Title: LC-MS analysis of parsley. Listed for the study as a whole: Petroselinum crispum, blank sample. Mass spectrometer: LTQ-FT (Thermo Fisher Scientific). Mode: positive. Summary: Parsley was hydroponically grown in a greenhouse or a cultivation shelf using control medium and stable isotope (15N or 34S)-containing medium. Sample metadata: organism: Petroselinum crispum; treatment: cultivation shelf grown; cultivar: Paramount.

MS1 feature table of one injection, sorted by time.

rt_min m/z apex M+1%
11.40 796.6144 2.1e5 -
11.40 292.8453 2.0e5 -
11.40 878.5776 1.9e5 -
11.40 206.8859 1.7e5 -
11.40 552.9076 1.7e5 -
11.40 880.5754 1.6e5 -
11.58 489.1561 2.5e5 -
11.58 651.2089 2.3e5 -
11.64 665.2243 3.2e5 20
11.64 503.1716 1.8e5 -
11.70 614.3357 2.8e5 -
11.70 691.1242 2.5e5 -
11.70 552.9052 2.4e5 -
11.70 750.2051 2.0e5 -
11.74 731.3526 6.2e5 -
11.74 614.3146 2.8e5 -
11.74 691.1022 2.6e5 -
11.74 439.2144 2.5e5 -
11.74 1120.6108 1.9e5 -
11.74 921.7669 1.7e5 130
11.74 1124.1134 1.7e5 -
11.74 1127.6380 1.5e5 -
11.74 748.6435 1.4e5 -
11.74 966.1214 1.4e5 -
11.78 293.1453 2.5e6 9
11.78 585.7851 5.4e5 41
11.78 828.7311 4.0e5 98
11.78 804.3872 3.8e5 73
11.78 877.9231 3.4e5 100
11.78 658.3179 2.7e5 45
11.78 147.0759 2.6e5 -
11.78 780.0422 2.6e5 90
11.78 1023.9913 2.1e5 164
11.78 1096.5245 1.4e5 141
11.78 1382.1711 1.4e5 -
11.82 585.2833 1.6e6 13
11.82 877.4216 1.1e6 32
11.82 1023.4907 6.8e5 51
11.82 877.7558 5.8e5 14
11.82 1023.8245 4.8e5 26
11.82 926.1098 4.4e5 128
11.82 878.0898 4.3e5 80
11.82 974.8019 4.1e5 118
11.82 950.4564 3.4e5 95
11.82 1072.1807 2.9e5 140
11.82 731.8540 2.7e5 50
11.82 614.3209 2.7e5 -
11.82 552.8884 2.6e5 -
11.82 691.1123 2.4e5 -
11.82 1120.8708 2.3e5 145
11.82 1169.5598 2.1e5 135
11.82 843.0970 2.0e5 -
11.82 512.2488 1.9e5 -
11.82 673.2211 1.7e5 -
11.82 560.3215 1.6e5 -
11.82 675.7511 1.6e5 -
11.82 502.6264 1.6e5 -
11.82 677.0232 1.6e5 -
11.82 1279.6120 1.5e5 -
11.82 1243.0943 1.5e5 -
11.82 789.8384 1.5e5 -
11.82 1242.8453 1.4e5 46
11.82 147.0764 1.4e5 -
11.82 518.4638 1.4e5 -
11.85 1024.1587 3.7e5 92
11.85 964.8265 2.4e5 -
11.85 562.9528 2.3e5 -
11.85 962.2448 2.2e5 -
11.85 517.7174 2.2e5 -
11.85 519.2123 2.0e5 24
11.85 967.4219 1.9e5 -
11.85 614.7412 1.8e5 -
11.85 1169.8123 1.8e5 81
11.85 516.9732 1.8e5 -
11.85 1206.5776 1.7e5 -
11.85 561.1959 1.7e5 -
11.85 747.0881 1.5e5 -
11.85 959.6772 1.5e5 -
11.85 1315.6287 1.5e5 -
11.85 562.0730 1.5e5 -
11.85 1206.3261 1.4e5 98
11.89 614.3264 2.5e5 -
11.89 552.8958 2.0e5 -
11.89 502.6354 1.6e5 -
11.97 614.3005 2.5e5 -
11.97 552.8722 2.1e5 -
11.97 691.0863 2.0e5 -
11.97 502.6140 1.4e5 -
12.00 651.2447 2.2e5 26
12.13 490.1760 2.2e5 20
12.23 183.0855 1.6e5 -
12.23 183.0862 1.6e5 -
12.28 492.1918 3.0e5 19
12.28 365.1650 2.8e5 13
12.34 652.2283 1.7e6 22
12.34 887.2639 1.5e5 30
12.38 543.1316 1.1e6 18
12.38 1156.3977 2.3e5 49
12.41 685.2389 8.4e5 22
12.41 651.2449 7.0e5 20
12.41 1047.3018 5.6e5 43
12.41 525.2021 5.6e5 17
12.41 522.2024 5.5e5 18
12.41 667.2289 2.8e5 25
12.41 1026.3718 2.7e5 37
12.41 687.2549 1.6e5 25
12.45 325.1127 4.4e5 -
12.75 489.1923 2.3e5 14
12.79 618.2346 6.7e5 20
12.79 960.3511 1.7e5 32
12.79 1065.3125 1.4e5 39
12.82 432.2073 1.8e5 8
12.85 276.1188 4.1e5 9
12.85 685.2393 3.7e5 29
12.85 1027.3554 2.3e5 49
12.85 847.2926 1.7e5 33
12.88 286.0920 5.7e5 12
12.88 343.1233 2.3e5 11
12.91 325.1125 1.6e6 12
12.91 381.0789 7.6e5 12
12.91 487.1654 3.6e5 21
12.91 667.2287 2.3e5 -
12.95 649.2180 6.1e5 27
13.01 505.1759 2.4e5 -
13.04 458.1865 4.4e5 20
13.10 360.1496 9.7e5 11
13.20 1065.3125 1.6e5 37
13.27 543.1318 4.3e5 17
13.30 522.2025 3.7e5 18
13.30 864.3191 1.4e5 32
13.43 702.2655 6.2e5 24
13.43 723.1952 4.5e5 27
13.43 1044.3830 2.7e5 44
13.78 256.0815 1.5e5 13
13.81 522.2024 4.0e5 21
13.81 543.1318 3.4e5 16
13.81 864.3189 2.3e5 31
13.87 664.1159 4.5e5 20
13.87 621.1868 2.3e5 24
13.87 638.2133 1.6e5 22
13.87 607.2080 1.5e5 -
13.89 738.2655 2.8e5 32
13.89 614.3402 1.5e5 -
13.89 762.2658 1.4e5 30
13.91 308.0908 9.0e5 10
13.91 263.0872 6.1e5 8
13.91 570.1706 4.6e5 21
13.91 332.1337 3.3e5 19
13.91 380.1660 3.2e5 15
13.91 326.1443 2.8e5 12
13.91 613.1590 1.9e5 19
13.91 456.1709 1.5e5 -
13.91 614.3201 1.5e5 -
13.94 502.2124 1.8e6 18
13.94 692.2171 6.8e5 28
13.94 514.2128 2.4e5 20
13.94 614.3311 1.8e5 -
13.94 552.9004 1.5e5 -
13.94 691.1184 1.5e5 -
13.97 402.1602 2.4e5 15
13.97 769.2604 2.3e5 32
13.97 339.0919 1.9e5 10
13.97 786.2868 1.5e5 24
13.97 460.2021 1.5e5 25
13.97 807.2165 1.4e5 25
14.00 423.0897 2.0e5 -
14.24 564.1764 1.8e5 22
14.53 492.1740 2.2e5 16
14.56 381.0789 1.7e5 14
14.65 360.1496 3.0e5 14
14.98 210.0607 1.4e5 7
17.52 470.1863 1.7e5 19
18.17 522.2169 9.7e5 20
18.21 358.1703 2.6e5 12
18.21 698.3067 1.5e5 -
20.26 308.0907 5.5e5 8
20.26 664.1155 1.7e5 22
20.26 490.1948 1.6e5 16
20.26 263.0872 1.5e5 -
20.29 342.0850 1.5e5 -
20.37 332.1336 1.4e5 14
20.40 550.1971 1.7e5 20
20.64 472.2383 2.6e5 19
21.24 514.1761 3.0e5 17
21.24 402.1602 2.7e5 13
21.24 742.2966 2.0e5 29
21.30 470.1864 2.7e5 20
21.37 338.1443 2.0e5 14
21.51 358.1702 4.9e5 11
22.49 358.1702 5.1e5 -
22.68 698.3064 4.0e5 -
23.56 472.2380 5.7e5 19
23.90 552.2279 2.2e5 23
24.03 522.2173 2.2e5 24
24.58 472.2381 3.5e5 19
24.85 481.1050 4.9e5 15
24.88 538.1270 1.6e5 17
24.96 821.2437 1.7e5 36
25.02 698.3057 5.4e6 21
25.02 358.1702 2.0e6 10
25.02 473.1866 3.8e5 17
25.02 605.2293 3.2e5 25
25.02 719.2379 1.8e5 32
25.02 703.2638 1.6e5 28
25.02 295.1023 1.6e5 9
25.02 265.0919 1.4e5 14
25.06 1038.4474 1.5e5 39
25.39 379.2697 7.1e5 20
25.99 481.1047 7.8e5 13
26.16 538.1262 6.0e5 16
26.38 416.1757 1.5e5 13
27.69 488.1604 3.4e5 16
27.83 372.1858 7.9e5 12
27.83 726.3382 4.9e5 25
28.09 322.2122 3.0e5 15
28.22 372.1858 1.4e6 10
28.22 726.3378 9.4e5 23
28.22 488.1608 1.6e5 18
28.29 520.2383 3.8e5 23
28.61 322.2120 9.8e5 18
28.74 312.1286 2.3e5 10
28.78 606.2231 1.8e5 25
28.78 589.1967 1.7e5 25
28.85 460.1806 6.4e5 20
29.27 322.2120 1.2e6 16
30.71 430.1914 1.8e5 15
31.13 446.2227 1.7e5 14
33.67 593.1968 2.5e5 29
33.67 205.0965 1.8e5 11
33.70 205.0970 2.8e5 12
33.77 620.2076 5.5e5 28
33.86 651.2385 3.8e5 28
34.24 464.1756 5.7e5 17
34.35 538.2126 1.6e5 23
34.38 682.2545 2.6e5 26
34.42 665.2280 1.5e5 27
35.02 667.2433 6.0e5 27
35.05 684.2693 8.6e5 26
35.44 682.2546 1.9e5 28
35.68 398.2017 1.4e5 17
35.85 476.1758 1.6e5 -
35.92 555.3173 1.9e5 31
36.09 485.2223 4.0e5 19
36.12 611.1602 1.7e5 27
36.16 344.1337 1.5e5 16
36.58 641.1705 2.2e5 28
36.78 770.2703 1.8e5 34
36.85 595.1645 8.5e5 25
36.95 363.1910 3.5e5 18
37.34 420.1858 6.1e5 15
37.34 822.3382 1.6e5 36
37.71 556.2383 3.9e5 26
37.71 521.2011 3.7e5 28
37.75 727.2071 3.3e5 30
37.89 714.2809 2.8e5 28
38.09 727.1712 1.4e5 31
38.15 377.1451 3.2e5 19
38.89 697.1599 2.0e5 31
38.96 550.1761 1.9e5 23
39.30 714.2595 5.4e5 32
39.37 679.2219 9.1e5 31
39.72 491.1904 1.5e6 23
39.72 526.2276 1.0e6 22
39.72 538.2128 1.5e5 23
40.06 457.2176 3.8e5 22
40.06 800.2810 3.3e5 34
40.44 813.2073 2.8e5 37
41.21 552.2277 1.4e6 21
41.21 1086.4242 1.5e5 52
41.31 373.1126 3.0e5 15
41.31 390.1392 1.4e5 18
41.80 800.2605 1.4e5 36
41.86 599.1964 4.0e5 24
41.86 765.2228 3.4e5 37
41.86 436.2174 1.7e5 20
42.10 609.1443 5.2e5 26
42.37 512.1759 1.9e5 26
42.50 484.2749 1.8e5 20
42.53 484.3014 1.7e5 22
42.57 727.2071 3.7e5 30
42.87 503.1901 3.9e6 23
42.87 538.2278 1.1e6 23
42.87 699.2804 2.5e5 40
42.87 1058.4245 2.3e5 60
42.90 311.1277 1.7e5 21
42.93 503.1802 1.6e5 24
43.03 638.2281 1.4e6 23
43.03 459.1497 1.4e5 18
43.37 697.1964 6.9e5 28
43.54 638.2276 1.8e6 23
43.54 815.2751 5.7e5 38
43.82 671.2177 3.2e5 27
44.83 695.1450 3.2e5 29
44.99 909.3293 4.6e5 45
45.02 724.2272 3.2e6 27
45.02 497.1136 5.2e5 17
45.02 707.2035 3.6e5 31
45.02 729.1851 1.5e5 33
45.02 515.1245 1.4e5 21
45.05 538.1404 1.4e5 21
45.09 479.1032 1.6e5 22
45.12 813.2090 2.1e5 39
45.31 563.2130 2.4e5 30
45.35 271.0598 2.4e5 24
45.41 1131.3132 6.5e5 28
45.44 271.0601 3.7e5 16
45.47 565.1416 1.0e6 28
45.47 565.1220 1.8e5 19
45.50 565.1539 2.3e7 22
45.54 1129.2382 2.7e5 -
45.57 1129.2998 4.0e6 51
45.73 563.2127 2.6e5 26
46.06 1159.3150 1.8e5 60
46.09 595.1642 3.2e6 23
46.12 1189.3253 3.1e5 54
46.12 595.1501 1.5e5 29
46.53 671.2318 2.8e6 29
46.53 595.1501 2.4e5 29
46.53 1283.4060 2.2e5 67
46.53 653.2236 1.6e5 34
46.56 595.1645 5.8e6 23
46.56 1189.3268 6.0e5 59
46.56 706.2711 5.5e5 35
46.93 651.1538 1.1e7 25
46.96 1301.3067 4.3e5 62
47.03 543.1711 3.1e5 23
47.29 653.2230 1.8e5 34
47.31 567.1860 2.4e5 30
47.31 746.2660 1.9e5 31
47.34 433.1125 8.4e5 18
47.34 549.1752 5.5e5 30
47.44 737.2291 3.8e5 32
47.47 900.3787 3.3e5 46
47.53 769.3184 4.6e5 39
47.76 1301.2195 1.8e5 69
47.78 1301.3053 3.4e6 63
47.78 271.0601 2.7e5 -
47.91 651.1536 4.2e7 30
47.94 271.0602 3.0e5 17
48.39 1331.3187 2.9e5 70
48.80 681.1642 1.1e7 24
48.80 1361.3274 4.5e5 65
48.94 693.2028 2.5e5 29
48.97 679.2979 3.2e5 35
49.00 731.1130 1.5e5 31
49.18 524.1798 1.4e6 44
49.22 1047.3555 1.4e5 48
49.31 737.1537 7.3e6 26
49.58 823.2292 3.1e5 41
49.58 629.1712 1.8e5 30
49.83 675.2646 3.9e5 35
49.89 609.1813 3.8e5 29
50.04 519.1022 1.7e5 21
50.08 519.1121 4.0e6 20
50.08 1037.2215 1.8e5 49
50.11 669.2175 5.9e5 30
50.34 707.2177 3.0e5 33
50.85 688.2598 6.8e5 -
51.00 875.3112 1.0e6 46
51.00 437.1719 5.9e5 -
51.10 779.2039 1.6e5 39
51.17 653.2212 4.7e6 31
51.17 689.2641 2.2e5 -
51.20 889.2927 2.1e5 47
51.29 476.1762 2.1e5 23
51.72 607.1654 2.4e5 27
51.72 719.2179 1.6e5 35
51.76 516.2072 1.7e5 24
52.02 721.2332 3.9e5 34
52.12 695.1806 9.2e5 30
52.21 437.1717 2.7e5 36
52.38 793.2176 2.3e5 33
52.89 490.1915 2.5e5 21
53.33 742.2840 4.4e5 32
53.40 873.2962 1.4e5 47
53.79 1136.5849 7.9e5 57
53.79 501.1444 7.8e5 17
53.79 1119.5587 3.9e5 73
53.79 957.5043 3.8e5 45
53.79 1120.0614 1.6e5 174
53.93 807.2337 2.4e5 44
54.93 566.2520 9.7e5 26
55.17 742.2836 4.0e5 34
55.40 517.3014 2.0e5 25
55.86 831.2325 1.4e5 39
56.09 517.3015 2.4e5 30
56.09 798.3032 2.2e5 36
56.34 479.1542 1.4e5 23
56.65 798.3021 1.3e6 33
56.68 974.5317 1.7e5 52
57.70 798.3015 3.7e6 33
58.11 740.2678 6.6e5 28
58.48 566.2524 2.2e5 24
58.55 741.2816 5.7e5 33
58.62 798.3029 5.4e5 35
59.13 468.2585 5.9e5 24
59.23 566.2525 1.6e5 27
59.26 766.3303 1.6e6 33
59.43 598.2785 2.5e5 28
59.52 582.2474 3.5e5 25
